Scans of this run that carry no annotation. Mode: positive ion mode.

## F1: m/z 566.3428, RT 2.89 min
strong (>30%): 425.325 566.344
medium (5-30%): 184.072 445.237 506.295 548.327
weak (<5%): 341.307 504.281 508.374 508.399 508.425 564.531

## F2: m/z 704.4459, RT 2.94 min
strong (>30%): 704.453
medium (5-30%): 184.072 341.300 505.400 646.415 668.427 686.417 686.452
weak (<5%): 237.121 277.145 390.275 392.298 395.312 527.418 538.391 563.417 583.311 643.414 644.385 645.346 645.370 661.327

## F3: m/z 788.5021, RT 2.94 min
strong (>30%): 788.499
medium (5-30%): 184.073 770.486
weak (<5%): 313.269 389.235 391.244 407.235 420.280 425.254 603.522 611.483 629.467 647.475 647.502 727.450 728.381 728.457 730.450 752.479 758.466 770.420 770.549

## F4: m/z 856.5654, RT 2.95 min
strong (>30%): 856.562
medium (5-30%): 184.072 838.552
weak (<5%): 185.075 715.516 780.513 794.561 798.513 820.539 853.821

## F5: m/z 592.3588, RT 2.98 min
strong (>30%): 392.290 592.354
medium (5-30%): 201.074 451.340
weak (<5%): 127.040 184.074 201.103 294.316 307.299 312.337 324.071 532.339 534.338 574.336

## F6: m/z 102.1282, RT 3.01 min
strong (>30%): 60.048 102.130
medium (5-30%): 60.085
weak (<5%): 57.076 58.069 74.099

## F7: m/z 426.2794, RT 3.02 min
strong (>30%): 184.074 426.280
medium (5-30%): 100.114 124.999 166.076 391.352 409.372
weak (<5%): 57.071 86.097 96.079 122.059 123.069 148.070 185.071 197.093 296.204 338.210 354.210 382.106

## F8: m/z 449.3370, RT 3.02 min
strong (>30%): 59.062 449.338
medium (5-30%): 184.080 367.280 367.297 389.263

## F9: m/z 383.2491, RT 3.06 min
strong (>30%): 323.226 383.252
medium (5-30%): 309.209 323.255 365.332
weak (<5%): 100.113 229.152 253.093 323.305 324.225 325.288 365.355

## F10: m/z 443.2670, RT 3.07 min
strong (>30%): 309.209 323.227 443.270
medium (5-30%): 383.247
weak (<5%): 323.255 383.286

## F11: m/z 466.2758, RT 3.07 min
strong (>30%): 466.277
medium (5-30%): 187.022 204.045 204.054 294.318 300.107 312.324 356.171 406.229 431.273 448.321 449.390
weak (<5%): 184.073 245.225 286.087 314.121 342.146 370.180 384.203 392.290 410.214 423.280

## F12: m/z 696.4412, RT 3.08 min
strong (>30%): 351.307 352.312 477.357 618.370 696.433
medium (5-30%): 184.074 555.395 636.433 661.431 678.410
weak (<5%): 137.059 341.312 413.271 636.376 637.332 638.401 638.432 653.310 653.384 678.441 679.405 679.431

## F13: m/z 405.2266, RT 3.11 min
strong (>30%): 405.228
medium (5-30%): 323.222 363.213

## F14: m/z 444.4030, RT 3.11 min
strong (>30%): 310.213 324.228
medium (5-30%): 100.111 184.072 309.210 323.224 323.249 342.236 384.250 384.282 435.777 444.402
weak (<5%): 55.059 165.097 166.066 185.151 297.240 313.286 315.180 383.249 409.403 427.311

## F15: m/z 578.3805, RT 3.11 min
strong (>30%): 392.292 466.324 578.385
medium (5-30%): 169.084 184.073 198.074 294.310 511.206 560.362
weak (<5%): 155.011 307.293 312.325 437.320 437.342 448.299 448.320 572.399

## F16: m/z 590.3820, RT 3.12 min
strong (>30%): 590.377
medium (5-30%): 322.104
weak (<5%): 113.053 168.102 184.073 210.052 307.301 437.360 449.354 464.350 465.353 531.272

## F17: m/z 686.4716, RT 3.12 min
strong (>30%): 686.464
medium (5-30%): 184.074 627.357 668.422
weak (<5%): 104.107 295.146 307.295 341.302 367.275 392.290 433.233 503.331 503.384 527.410 545.376 545.408 545.445 627.384 643.349 669.392

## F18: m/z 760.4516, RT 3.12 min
strong (>30%): 760.446
medium (5-30%): 184.073 577.386 701.372
weak (<5%): 415.275 446.740 577.436 583.423 639.317 684.434 700.343 700.432 702.443 702.471 702.492 717.399 724.435 725.494 730.865 742.452 742.497 758.058

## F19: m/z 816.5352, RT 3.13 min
strong (>30%): 816.529
medium (5-30%): 184.073 798.524
weak (<5%): 633.446 639.479 657.478 660.433 675.442 675.500 692.436 696.447 738.464 757.386 757.431 762.479 764.513 780.496 780.543 782.522 798.454 798.486 813.973

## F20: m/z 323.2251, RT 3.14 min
strong (>30%): 323.224
medium (5-30%): 305.294
weak (<5%): 82.056 84.083 139.085 155.064 193.134 222.119 262.979

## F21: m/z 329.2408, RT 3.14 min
strong (>30%): 329.241
medium (5-30%): 98.985 174.993 176.990 251.004 252.997
weak (<5%): 69.074 80.985 83.083 102.130 135.115 221.119 250.992 268.266 270.135 273.270 276.274 294.200 294.282 311.218 312.180 312.292

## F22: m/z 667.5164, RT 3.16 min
strong (>30%): 667.512
medium (5-30%): 309.208 323.225 607.492
weak (<5%): 184.073 323.312 327.221 383.247 510.389 510.417 526.412 632.417 649.446 649.503

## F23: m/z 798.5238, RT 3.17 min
strong (>30%): 798.523
medium (5-30%): 184.073 762.501 780.513

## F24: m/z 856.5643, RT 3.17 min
strong (>30%): 856.560
medium (5-30%): 184.072 838.549
weak (<5%): 464.349 673.440 797.437 798.525 810.514 820.495 820.539 853.825

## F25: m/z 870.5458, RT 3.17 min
strong (>30%): 870.541
medium (5-30%): 184.073 852.532
weak (<5%): 632.393 698.472 729.480 744.443 794.487 818.529 834.520 836.536 867.760

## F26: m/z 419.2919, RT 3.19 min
strong (>30%): 184.073 419.289
medium (5-30%): 125.000 149.027
weak (<5%): 71.088 86.099 86.113 131.083 137.054 139.078 158.097 166.066 184.102 202.120 224.142 293.160 356.228 412.246

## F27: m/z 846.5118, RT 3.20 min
strong (>30%): 184.071 728.443 828.521
medium (5-30%): 341.302 663.449 669.469 687.482 705.496 792.477 810.486 812.534 829.503
weak (<5%): 439.336 464.317 605.413 646.405 652.377 663.507 710.442 740.467 788.506 810.539

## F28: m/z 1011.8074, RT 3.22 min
strong (>30%): 667.511 1011.806
medium (5-30%): 383.247 727.533
weak (<5%): 184.073 309.209 323.224 727.507 818.512

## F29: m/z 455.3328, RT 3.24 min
strong (>30%): 455.334
medium (5-30%): 184.075 414.272
weak (<5%): 59.066 125.004 192.061 240.092 301.102 413.275 438.336

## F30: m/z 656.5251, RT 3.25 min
strong (>30%): 656.526
medium (5-30%): 339.283 340.293 639.498
weak (<5%): 89.061 133.081 133.089 177.115 184.071 266.177 313.310 357.333 415.255 515.381 515.417 551.455 574.367 574.388 595.480 598.384 621.461 638.403

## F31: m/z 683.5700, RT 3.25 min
strong (>30%): 293.294 339.286 367.279
medium (5-30%): 194.024 534.386 623.354 683.560
weak (<5%): 184.075 293.240 500.355 624.367

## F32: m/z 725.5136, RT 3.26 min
strong (>30%): 725.515
medium (5-30%): 717.014
weak (<5%): 89.062 133.085 177.114 184.073 335.123 381.298 385.359 391.279 413.267 415.273 542.384 542.450 666.346 666.375 666.409 666.487 667.588 707.444 708.414 723.200

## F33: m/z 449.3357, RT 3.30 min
strong (>30%): 59.062 449.334
weak (<5%): 184.070 185.082 391.224 447.297

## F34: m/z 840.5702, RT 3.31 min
strong (>30%): 840.563
medium (5-30%): 184.073 822.546
weak (<5%): 185.074 681.506 782.525 786.512 804.501 804.550

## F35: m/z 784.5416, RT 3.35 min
strong (>30%): 784.535
medium (5-30%): 184.073 766.530
weak (<5%): 541.384 599.487 599.508 625.444 643.458 665.372 697.428 724.412 724.444 725.394 725.428 726.460 726.493 748.518 766.446 782.012

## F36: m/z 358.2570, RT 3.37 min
strong (>30%): 358.255
medium (5-30%): 174.038 256.961 341.093
weak (<5%): 87.045 88.117 91.056 152.062 165.066 167.096 175.044 176.051 188.046 189.059 228.097 229.041 229.143 251.042 298.309 323.326 341.298 341.337

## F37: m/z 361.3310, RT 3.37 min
strong (>30%): 240.986 344.147 361.329
medium (5-30%): 71.091 98.976 105.031 119.064 137.082 163.072 164.076 198.962 240.223 240.975 241.003 258.983 278.161 301.030 343.290 344.315
weak (<5%): 57.070 88.112 193.069

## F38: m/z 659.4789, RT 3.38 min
strong (>30%): 659.475
medium (5-30%): 518.394 574.373 650.963 651.464
weak (<5%): 89.062 133.087 175.096 177.114 184.069 199.126 221.135 341.324 353.211 385.367 515.302 515.320 516.300 517.374 574.394 652.406 657.365

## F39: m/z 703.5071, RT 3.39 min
strong (>30%): 184.074
medium (5-30%): 125.004 177.112 185.076 360.327 562.408 562.444 685.440
weak (<5%): 89.060 147.915 221.137 413.259

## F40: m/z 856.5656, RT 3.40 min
strong (>30%): 856.561
medium (5-30%): 184.073 838.551
weak (<5%): 464.347 673.446 698.470 794.576 797.441 798.525 810.523 820.539

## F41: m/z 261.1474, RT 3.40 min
strong (>30%): 98.977 99.978 140.001 159.028 160.037
medium (5-30%): 141.006 141.038 158.994 159.005 160.000 200.060 201.098 222.914 227.198
weak (<5%): 223.154

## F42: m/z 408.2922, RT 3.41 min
strong (>30%): 149.023 391.284
medium (5-30%): 167.033 279.156 408.293
weak (<5%): 57.074 71.088 113.132 261.150

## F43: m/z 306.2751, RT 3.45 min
strong (>30%): 306.276
medium (5-30%): 88.113
weak (<5%): 113.059 123.084 229.141

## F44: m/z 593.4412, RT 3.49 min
strong (>30%): 593.436
medium (5-30%): 133.085 177.112 584.921
weak (<5%): 71.089 89.063 184.077 219.129 265.170 341.333 355.784 355.832 385.362 399.807 441.286 450.299 458.785 561.462 576.413 584.955 585.418 591.350

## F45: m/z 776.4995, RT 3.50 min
strong (>30%): 776.496
medium (5-30%): 277.178 617.475 635.487 758.484
weak (<5%): 184.074 341.303 351.217 482.322 589.452 593.409 593.430 599.459 678.486 717.399 740.478 758.413 758.570

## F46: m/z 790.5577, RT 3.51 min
strong (>30%): 790.551
medium (5-30%): 184.073 772.541
weak (<5%): 607.425 788.038

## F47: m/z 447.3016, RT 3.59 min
strong (>30%): 184.072 447.304
medium (5-30%): 356.226 397.346 412.241 429.372 430.263
weak (<5%): 86.099 125.002 138.093 182.116 204.143 348.339 379.328 412.267 426.282 429.393

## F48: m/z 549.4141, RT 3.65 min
strong (>30%): 317.103 489.250 549.413
medium (5-30%): 133.087 177.111 204.980 377.128 540.900
weak (<5%): 89.064 160.992 221.140 335.117 341.353 385.356 391.287 402.216 406.245 506.239 507.263 531.343

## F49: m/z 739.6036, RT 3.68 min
strong (>30%): 184.073 381.297
medium (5-30%): 185.076 413.264 556.467 598.463 680.464 737.157
weak (<5%): 185.100 349.361 442.279 624.491 722.496 739.612

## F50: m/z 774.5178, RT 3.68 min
strong (>30%): 774.515
medium (5-30%): 184.071 615.480 615.503 756.503
weak (<5%): 591.389 591.427 597.469 599.461 615.428 633.472 633.498 656.390 715.379 715.424 731.443 738.433 738.491 738.541 740.496 756.454 772.009

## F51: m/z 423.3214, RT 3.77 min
strong (>30%): 84.083 88.114 125.010 127.083 149.031 150.026 184.075 214.988 239.137 314.181 324.323 340.188 363.007 363.259 364.320 365.213 406.140
medium (5-30%): 81.069 237.149 257.003 363.248 363.267

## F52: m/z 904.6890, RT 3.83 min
strong (>30%): 904.687
medium (5-30%): 721.497 845.486 846.542 887.658
weak (<5%): 133.085 184.071 341.339 580.363 686.448 828.539 844.487 868.478 886.492 886.536 887.701 901.797

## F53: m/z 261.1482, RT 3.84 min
strong (>30%): 98.977 99.979 140.003 201.061
medium (5-30%): 141.002 141.007 160.001 160.013 160.035 160.049
weak (<5%): 54.991 158.996 159.027 219.058

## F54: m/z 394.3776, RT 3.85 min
strong (>30%): 59.064 149.023 150.026 151.026 152.031 394.374
medium (5-30%): 84.083 133.093 152.051 153.051 167.028 167.075 169.043 184.074 195.121 249.162 282.172 334.307 359.286 376.269 377.332 377.353

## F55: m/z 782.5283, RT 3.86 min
strong (>30%): 764.514 782.522
medium (5-30%): 184.073 641.497
weak (<5%): 387.291 599.480

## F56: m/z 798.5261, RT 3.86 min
strong (>30%): 780.514 798.525
medium (5-30%): 149.023 184.073 391.282 764.517
weak (<5%): 167.034 261.149 279.159 615.485 621.471 639.496 657.507 739.480 752.478 762.495 763.501

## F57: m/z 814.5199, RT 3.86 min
strong (>30%): 814.531
medium (5-30%): 184.072 655.485 673.498 796.522
weak (<5%): 297.181 315.197 341.302 439.336 517.382 535.391 573.402 637.485 658.409 714.458 778.495 780.542 811.942

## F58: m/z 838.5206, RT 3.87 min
strong (>30%): 184.073 820.544
medium (5-30%): 655.487 679.488 697.496 740.479 779.478 780.516 802.518 804.543
weak (<5%): 700.447 802.549

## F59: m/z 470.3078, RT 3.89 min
strong (>30%): 216.049 470.308
medium (5-30%): 187.021
weak (<5%): 88.111 104.064 453.364

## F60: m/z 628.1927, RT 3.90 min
strong (>30%): 355.068 371.101 628.190
medium (5-30%): 207.029 223.063 238.162 266.997 281.053 297.076 341.016 429.088 445.121 611.156
weak (<5%): 184.071 221.086 241.064 389.100 429.118 593.155

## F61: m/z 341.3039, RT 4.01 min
strong (>30%): 299.259 324.328 341.301
medium (5-30%): 81.069 95.090 102.130 109.105 123.116 137.127 152.062 153.072 165.069 167.086 229.048 239.235 247.052 251.048 257.248 257.265 265.062 299.280 324.164

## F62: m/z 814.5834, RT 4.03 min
strong (>30%): 184.073 655.487 673.499 796.528
medium (5-30%): 341.305 637.479 778.509 780.544
weak (<5%): 315.193 395.311 477.357 517.389 756.511 771.478 811.926

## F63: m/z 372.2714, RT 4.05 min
strong (>30%): 372.273
medium (5-30%): 174.037 355.108
weak (<5%): 57.072 59.063 129.091 152.064 188.058 312.329 355.191 355.311

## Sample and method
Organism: Mus musculus
This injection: genotype: db/m; enos background: +/+; material: kidney; health: control
Data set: Metabolomics Workbench ST000672 - GNPS - Diabetic Microvascular Plasma/Tissue Comparison (part II)
MassIVE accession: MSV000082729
